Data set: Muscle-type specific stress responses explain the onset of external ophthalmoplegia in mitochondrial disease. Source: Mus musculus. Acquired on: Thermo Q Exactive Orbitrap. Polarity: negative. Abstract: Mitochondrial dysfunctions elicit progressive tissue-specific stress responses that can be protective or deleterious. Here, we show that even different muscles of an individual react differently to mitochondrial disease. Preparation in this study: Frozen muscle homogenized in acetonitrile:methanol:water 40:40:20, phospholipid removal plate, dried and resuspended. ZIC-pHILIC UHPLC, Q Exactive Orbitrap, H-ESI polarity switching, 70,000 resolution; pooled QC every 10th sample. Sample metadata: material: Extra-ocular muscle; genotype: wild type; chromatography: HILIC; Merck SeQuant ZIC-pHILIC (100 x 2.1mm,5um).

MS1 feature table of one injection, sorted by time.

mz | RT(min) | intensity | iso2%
165.040 | 11.88 | 2.5e5 | -
145.051 | 11.88 | 2.4e5 | -
399.010 | 11.90 | 9.4e5 | -
116.036 | 11.90 | 1.6e5 | -
134.047 | 11.92 | 3.3e5 | -
689.159 | 11.94 | 1.7e6 | -
577.060 | 11.94 | 1.1e6 | -
239.034 | 11.94 | 6.1e5 | -
310.994 | 11.94 | 3.4e5 | -
86.762 | 11.96 | 1.9e5 | -
78.959 | 11.98 | 8.0e5 | -
135.031 | 11.98 | 6.9e5 | -
459.031 | 11.98 | 6.1e5 | -
167.997 | 11.98 | 5.3e5 | -
571.129 | 11.98 | 4.6e5 | -
421.039 | 11.98 | 4.4e5 | -
439.050 | 11.98 | 3.1e5 | -
213.078 | 11.98 | 2.4e5 | -
228.028 | 11.98 | 2.1e5 | -
267.073 | 12.00 | 1.4e6 | -
346.868 | 12.02 | 3.6e5 | -
173.515 | 12.02 | 3.3e5 | -
91.029 | 12.02 | 2.5e5 | -
145.014 | 12.04 | 7.0e5 | -
126.031 | 12.04 | 3.7e5 | -
369.022 | 12.04 | 2.4e5 | -
194.997 | 12.06 | 2.9e5 | -
60.021 | 12.06 | 2.5e5 | -
140.012 | 12.08 | 5.1e6 | -
340.125 | 12.08 | 2.7e6 | -
322.045 | 12.08 | 6.0e5 | -
488.059 | 12.08 | 5.6e5 | -
89.002 | 12.08 | 2.0e5 | -
59.025 | 12.08 | 1.4e5 | -
133.014 | 12.10 | 4.7e6 | -
60.010 | 12.10 | 3.3e5 | -
59.014 | 12.14 | 2.4e6 | -
333.059 | 12.14 | 2.0e6 | -
60.979 | 12.14 | 1.0e6 | -
91.022 | 12.17 | 1.2e6 | -
91.648 | 12.17 | 1.8e5 | -
115.004 | 12.19 | 3.4e6 | -
74.994 | 12.19 | 2.0e5 | -
90.972 | 12.21 | 4.3e5 | -
86.025 | 12.21 | 2.2e5 | -
133.055 | 12.23 | 9.4e5 | -
133.018 | 12.25 | 1.2e6 | -
154.062 | 12.25 | 7.5e5 | -
59.997 | 12.25 | 2.9e5 | -
114.056 | 12.25 | 1.9e5 | -
78.959 | 12.27 | 2.8e6 | -
133.008 | 12.27 | 1.8e6 | -
445.053 | 12.27 | 6.4e5 | -
72.993 | 12.29 | 7.6e5 | -
326.989 | 12.29 | 3.8e5 | -
269.249 | 12.29 | 2.7e5 | -
503.162 | 12.31 | 1.9e6 | -
87.009 | 12.31 | 9.4e5 | -
237.989 | 12.31 | 3.6e5 | -
275.022 | 12.33 | 1.2e6 | -
445.017 | 12.33 | 9.5e5 | -
260.026 | 12.33 | 4.5e5 | -
152.927 | 12.33 | 4.2e5 | -
91.649 | 12.33 | 2.3e5 | -
71.014 | 12.35 | 3.4e6 | -
230.991 | 12.35 | 1.9e6 | -
133.019 | 12.35 | 1.8e6 | -
132.972 | 12.35 | 9.0e5 | -
90.028 | 12.35 | 8.7e5 | -
289.033 | 12.37 | 1.3e6 | -
357.000 | 12.37 | 1.2e6 | -
88.041 | 12.37 | 9.9e5 | -
98.974 | 12.37 | 7.1e5 | -
387.010 | 12.37 | 3.9e5 | -
96.995 | 12.37 | 3.7e5 | -
129.092 | 12.37 | 2.1e5 | -
133.021 | 12.39 | 1.1e6 | -
601.138 | 12.41 | 7.4e5 | -
425.081 | 12.43 | 9.6e5 | -
59.985 | 12.43 | 2.7e5 | -
114.056 | 12.43 | 2.4e5 | -
132.946 | 12.43 | 2.3e5 | -
565.048 | 12.45 | 4.6e5 | -
213.078 | 12.45 | 2.4e5 | -
292.923 | 12.47 | 5.1e6 | -
390.900 | 12.47 | 1.0e6 | -
512.822 | 12.47 | 2.8e5 | -
196.951 | 12.49 | 3.9e5 | -
254.913 | 12.51 | 2.9e5 | -
314.905 | 12.53 | 5.5e5 | -
174.947 | 12.53 | 3.8e5 | -
488.877 | 12.53 | 3.8e5 | -
216.928 | 12.55 | 6.8e5 | -
88.004 | 12.57 | 3.2e5 | -
152.927 | 12.57 | 2.9e5 | -
126.031 | 12.57 | 2.3e5 | -
207.015 | 12.59 | 2.6e6 | -
304.992 | 12.59 | 3.6e5 | -
272.000 | 12.59 | 3.3e5 | -
460.028 | 12.61 | 5.2e5 | -
129.092 | 12.61 | 1.9e5 | -
135.030 | 12.63 | 4.3e6 | -
180.522 | 12.63 | 5.7e5 | -
299.015 | 12.63 | 5.4e5 | -
152.986 | 12.63 | 3.6e5 | -
362.051 | 12.65 | 3.8e6 | -
124.007 | 12.65 | 5.7e5 | -
78.959 | 12.67 | 3.0e6 | -
195.992 | 12.67 | 1.3e6 | -
277.033 | 12.67 | 1.2e6 | -
275.088 | 12.67 | 3.5e5 | -
357.000 | 12.69 | 1.3e6 | -
358.010 | 12.69 | 9.6e5 | -
201.038 | 12.69 | 3.2e5 | -
401.061 | 12.71 | 5.2e6 | -
180.067 | 12.71 | 3.1e5 | -
73.030 | 12.71 | 2.1e5 | -
500.082 | 12.73 | 3.9e5 | -
282.015 | 12.73 | 3.2e5 | -
285.073 | 12.75 | 1.8e6 | -
392.981 | 12.75 | 8.1e5 | -
130.033 | 12.75 | 7.5e5 | -
563.114 | 12.75 | 4.3e5 | -
325.065 | 12.75 | 4.0e5 | -
146.046 | 12.75 | 2.3e5 | -
151.038 | 12.77 | 1.7e6 | -
390.979 | 12.77 | 7.9e5 | -
203.104 | 12.77 | 4.5e5 | -
60.997 | 12.79 | 1.7e6 | -
394.985 | 12.79 | 8.9e5 | -
61.012 | 12.79 | 5.9e5 | -
391.981 | 12.79 | 5.2e5 | -
665.215 | 12.79 | 4.3e5 | -
237.125 | 12.79 | 2.6e5 | -
709.123 | 12.79 | 2.5e5 | -
118.952 | 12.81 | 1.1e6 | -
612.149 | 12.81 | 8.1e5 | -
665.069 | 12.83 | 3.1e5 | -
613.145 | 12.84 | 4.2e5 | -
611.147 | 12.86 | 2.8e6 | -
305.069 | 12.86 | 2.2e6 | -
209.030 | 12.86 | 8.1e5 | -
386.095 | 12.86 | 4.0e5 | -
633.128 | 12.86 | 2.8e5 | -
114.056 | 12.86 | 2.2e5 | -
102.056 | 12.92 | 4.1e5 | -
165.040 | 12.94 | 4.1e5 | -
335.157 | 12.94 | 3.8e5 | -
332.030 | 12.94 | 2.7e5 | -
61.006 | 12.96 | 4.8e6 | -
129.019 | 12.96 | 2.1e5 | -
136.962 | 12.98 | 4.6e5 | -
180.952 | 13.02 | 3.6e5 | -
59.997 | 13.04 | 2.7e5 | -
162.960 | 13.06 | 3.7e5 | -
88.041 | 13.12 | 1.1e6 | -
158.944 | 13.14 | 7.8e5 | -
100.986 | 13.16 | 5.1e6 | -
124.002 | 13.16 | 4.0e5 | -
102.056 | 13.16 | 3.0e5 | -
188.939 | 13.18 | 5.1e5 | -
62.013 | 13.20 | 2.3e5 | -
56.996 | 13.22 | 2.4e6 | -
80.012 | 13.22 | 1.3e6 | -
144.975 | 13.22 | 1.1e6 | -
213.078 | 13.24 | 2.9e5 | -
114.056 | 13.24 | 2.0e5 | -
228.932 | 13.26 | 2.9e5 | -
71.014 | 13.26 | 2.4e5 | -
166.957 | 13.28 | 1.2e6 | -
122.968 | 13.28 | 9.0e5 | -
224.916 | 13.28 | 3.6e5 | -
336.016 | 13.28 | 3.6e5 | -
61.005 | 13.30 | 4.5e6 | -
129.019 | 13.32 | 6.2e5 | -
184.968 | 13.32 | 5.5e5 | -
131.035 | 13.32 | 2.6e5 | -
156.943 | 13.34 | 3.0e5 | -
88.988 | 13.36 | 1.4e6 | -
129.019 | 13.42 | 2.5e6 | -
354.061 | 13.42 | 3.0e5 | -
118.942 | 13.46 | 1.5e6 | -
85.030 | 13.46 | 8.2e5 | -
216.909 | 13.46 | 2.4e5 | -
269.248 | 13.46 | 2.3e5 | -
100.986 | 13.48 | 3.8e6 | -
88.004 | 13.48 | 2.6e5 | -
158.935 | 13.50 | 5.2e5 | -
98.956 | 13.50 | 3.2e5 | -
91.649 | 13.50 | 1.9e5 | -
111.009 | 13.52 | 4.0e5 | -
165.041 | 13.52 | 2.0e5 | -
171.139 | 13.56 | 2.7e5 | -
112.052 | 13.58 | 1.7e6 | -
71.014 | 13.58 | 2.6e5 | -
87.045 | 13.58 | 2.0e5 | -
143.071 | 13.58 | 1.9e5 | -
59.997 | 13.60 | 2.4e5 | -
131.035 | 13.60 | 2.4e5 | -
462.066 | 13.60 | 2.3e5 | -
158.944 | 13.62 | 2.7e5 | -
126.031 | 13.66 | 2.1e5 | -
56.996 | 13.68 | 1.1e6 | -
74.025 | 13.70 | 2.6e5 | -
103.015 | 13.74 | 2.7e5 | -
94.981 | 13.78 | 1.2e6 | -
60.998 | 13.80 | 2.0e6 | -
237.124 | 13.80 | 3.8e5 | -
209.030 | 13.80 | 2.5e5 | -
88.988 | 13.82 | 1.8e5 | -
227.202 | 13.86 | 4.6e5 | -
86.025 | 13.86 | 2.7e5 | -
147.030 | 13.91 | 3.1e5 | -
59.997 | 13.94 | 3.0e5 | -
164.072 | 13.94 | 1.8e5 | -
73.030 | 13.95 | 3.2e5 | -
131.035 | 14.01 | 2.5e5 | -
112.052 | 14.03 | 1.7e6 | -
61.005 | 14.07 | 4.8e6 | -
114.056 | 14.09 | 2.1e5 | -
102.056 | 14.13 | 4.9e5 | -
60.942 | 14.25 | 6.7e5 | -
103.015 | 14.25 | 2.7e5 | -
199.171 | 14.29 | 2.1e5 | -
84.009 | 14.33 | 1.2e6 | -
116.960 | 14.33 | 8.7e5 | -
159.894 | 14.33 | 2.9e5 | -
209.030 | 14.33 | 2.2e5 | -
162.893 | 14.37 | 4.7e5 | -
269.248 | 14.37 | 1.8e5 | -
160.893 | 14.39 | 4.2e5 | -
60.988 | 14.41 | 1.9e6 | -
134.925 | 14.41 | 1.9e5 | -
87.045 | 14.41 | 1.7e5 | -
96.970 | 14.43 | 4.4e6 | -
59.985 | 14.43 | 2.9e5 | -
95.986 | 14.45 | 5.3e5 | -
139.976 | 14.53 | 6.1e5 | -
88.004 | 14.55 | 2.5e5 | -
98.025 | 14.59 | 1.4e5 | -
144.975 | 14.61 | 2.5e5 | -
237.124 | 14.62 | 2.7e5 | -
160.949 | 14.64 | 6.1e5 | -
320.062 | 14.72 | 5.6e5 | -
60.981 | 14.80 | 3.8e6 | -
74.025 | 14.80 | 2.8e5 | -
147.030 | 14.80 | 2.6e5 | -
112.052 | 14.82 | 1.7e6 | -
116.929 | 14.84 | 2.3e5 | -
60.998 | 14.86 | 2.6e6 | -
60.988 | 14.86 | 2.1e6 | -
60.942 | 14.88 | 5.9e5 | -
129.092 | 14.88 | 1.7e5 | -
60.996 | 14.92 | 2.5e6 | -
91.649 | 14.92 | 1.9e5 | -
115.040 | 14.96 | 5.3e5 | -
103.015 | 14.96 | 2.8e5 | -
194.946 | 14.96 | 2.0e5 | -
71.014 | 14.96 | 2.0e5 | -
60.998 | 15.02 | 2.2e6 | -
61.056 | 15.02 | 4.8e5 | -
209.030 | 15.02 | 2.3e5 | -
227.202 | 15.06 | 3.2e5 | -
59.985 | 15.08 | 2.4e5 | -
61.005 | 15.12 | 2.9e6 | -
131.083 | 15.12 | 5.0e5 | -
60.988 | 15.14 | 1.6e6 | -
60.980 | 15.26 | 3.4e6 | -
85.030 | 15.29 | 3.0e5 | -
60.988 | 15.35 | 2.1e6 | -
194.946 | 15.39 | 3.0e5 | -
60.021 | 15.39 | 2.8e5 | -
59.985 | 15.41 | 2.3e5 | -
196.976 | 15.45 | 2.4e5 | -
237.124 | 15.49 | 3.1e5 | -
147.030 | 15.49 | 1.9e5 | -
199.170 | 15.51 | 1.9e5 | -
116.929 | 15.53 | 4.5e5 | -
100.986 | 15.53 | 3.6e5 | -
60.988 | 15.61 | 1.2e6 | -
114.933 | 15.67 | 8.1e5 | -
111.930 | 15.71 | 3.0e5 | -
74.025 | 15.71 | 2.1e5 | -
60.997 | 15.77 | 2.9e6 | -
60.998 | 15.77 | 1.8e6 | -
130.087 | 15.81 | 7.2e5 | -
186.125 | 15.83 | 2.9e5 | -
103.015 | 15.85 | 2.4e5 | -
213.078 | 15.87 | 2.9e5 | -
61.005 | 15.97 | 3.4e6 | -
112.052 | 15.97 | 1.5e6 | -
143.071 | 15.97 | 2.5e5 | -
60.942 | 15.99 | 5.8e5 | -
60.981 | 16.05 | 4.7e6 | -
129.092 | 16.05 | 2.6e5 | -
80.965 | 16.07 | 7.0e5 | -
87.045 | 16.07 | 1.8e5 | -
194.947 | 16.09 | 3.3e5 | -
102.056 | 16.09 | 2.5e5 | -
100.986 | 16.11 | 2.6e5 | -
133.014 | 16.17 | 4.3e5 | -
101.025 | 16.17 | 4.1e5 | -
165.041 | 16.17 | 1.5e5 | -
60.998 | 16.19 | 1.6e6 | -
115.040 | 16.21 | 3.9e5 | -
147.030 | 16.23 | 3.6e5 | -
237.124 | 16.25 | 4.0e5 | -
59.985 | 16.29 | 3.2e5 | -
116.960 | 16.30 | 2.3e5 | -
145.098 | 16.34 | 4.1e6 | -
227.202 | 16.34 | 3.2e5 | -
91.040 | 16.38 | 7.5e5 | -
117.020 | 16.38 | 3.6e5 | -
59.997 | 16.38 | 2.6e5 | -
102.056 | 16.38 | 2.5e5 | -
59.025 | 16.38 | 1.4e5 | -
95.986 | 16.42 | 1.4e5 | -
85.030 | 16.44 | 4.0e5 | -
91.649 | 16.46 | 1.8e5 | -
116.929 | 16.50 | 1.3e5 | -
147.030 | 16.52 | 2.5e5 | -
179.056 | 16.56 | 1.9e5 | -
116.072 | 16.58 | 4.1e5 | -
152.927 | 16.68 | 2.8e5 | -
59.025 | 16.82 | 2.2e5 | -
213.079 | 16.84 | 2.5e5 | -
131.083 | 16.98 | 8.8e5 | -
171.103 | 16.98 | 2.6e5 | -
100.986 | 16.98 | 2.3e5 | -
174.108 | 17.00 | 5.7e5 | -
199.170 | 17.00 | 3.0e5 | -
74.025 | 17.03 | 3.1e5 | -
129.092 | 17.11 | 3.1e5 | -
271.081 | 17.11 | 3.1e5 | -
229.062 | 17.13 | 2.2e5 | -
116.960 | 17.15 | 2.0e5 | -
73.030 | 17.19 | 1.9e5 | -
61.031 | 17.21 | 2.7e5 | -
100.986 | 17.23 | 2.5e5 | -
114.056 | 17.23 | 1.6e5 | -
134.961 | 17.25 | 2.9e5 | -
75.009 | 17.27 | 4.6e5 | -
136.950 | 17.27 | 1.5e5 | -
87.045 | 17.29 | 2.0e5 | -
91.649 | 17.45 | 1.7e5 | -
60.981 | 17.51 | 4.9e6 | -
59.997 | 17.51 | 2.1e5 | -
213.078 | 17.61 | 2.7e5 | -
152.927 | 17.67 | 3.2e5 | -
60.981 | 17.70 | 4.3e6 | -
134.961 | 17.70 | 2.0e5 | -
136.950 | 17.74 | 3.2e5 | -
100.986 | 17.74 | 2.3e5 | -
143.071 | 17.80 | 1.4e5 | -
74.025 | 17.84 | 2.8e5 | -
194.946 | 17.84 | 2.0e5 | -
59.985 | 17.88 | 3.3e5 | -
152.927 | 18.00 | 3.0e5 | -
60.998 | 18.04 | 1.2e6 | -
91.649 | 18.04 | 1.9e5 | -
179.056 | 18.06 | 2.4e5 | -
87.045 | 18.08 | 2.3e5 | -
60.021 | 18.10 | 2.9e5 | -
213.078 | 18.12 | 2.6e5 | -
136.950 | 18.16 | 2.1e5 | -
59.985 | 18.24 | 2.4e5 | -
61.006 | 18.26 | 4.7e6 | -
103.015 | 18.28 | 2.3e5 | -
85.030 | 18.30 | 3.8e5 | -
237.124 | 18.34 | 3.4e5 | -
102.056 | 18.34 | 2.6e5 | -
100.986 | 18.34 | 2.5e5 | -
60.980 | 18.36 | 5.0e6 | -
60.997 | 18.36 | 2.4e6 | -
284.267 | 18.36 | 2.6e5 | -
227.202 | 18.36 | 2.6e5 | -
256.236 | 18.38 | 4.2e5 | -
129.092 | 18.38 | 2.3e5 | -
59.025 | 18.38 | 1.9e5 | -
60.981 | 18.42 | 3.6e6 | -
60.942 | 18.42 | 6.5e5 | -
134.961 | 18.42 | 2.2e5 | -
213.078 | 18.44 | 3.2e5 | -
91.649 | 18.44 | 1.6e5 | -
87.045 | 18.46 | 2.0e5 | -
60.988 | 18.56 | 2.5e6 | -
59.025 | 18.58 | 1.5e5 | -
61.031 | 18.62 | 2.8e5 | -
179.056 | 18.68 | 2.0e5 | -
96.970 | 18.81 | 2.3e6 | -
59.997 | 18.83 | 2.4e5 | -
237.124 | 18.85 | 3.7e5 | -
101.025 | 18.87 | 2.8e5 | -
131.035 | 18.91 | 1.8e5 | -
74.025 | 18.93 | 1.9e5 | -
143.108 | 18.99 | 7.8e5 | -
284.267 | 18.99 | 2.8e5 | -
117.020 | 19.01 | 3.7e5 | -
101.061 | 19.05 | 5.6e5 | -
129.092 | 19.05 | 3.1e5 | -
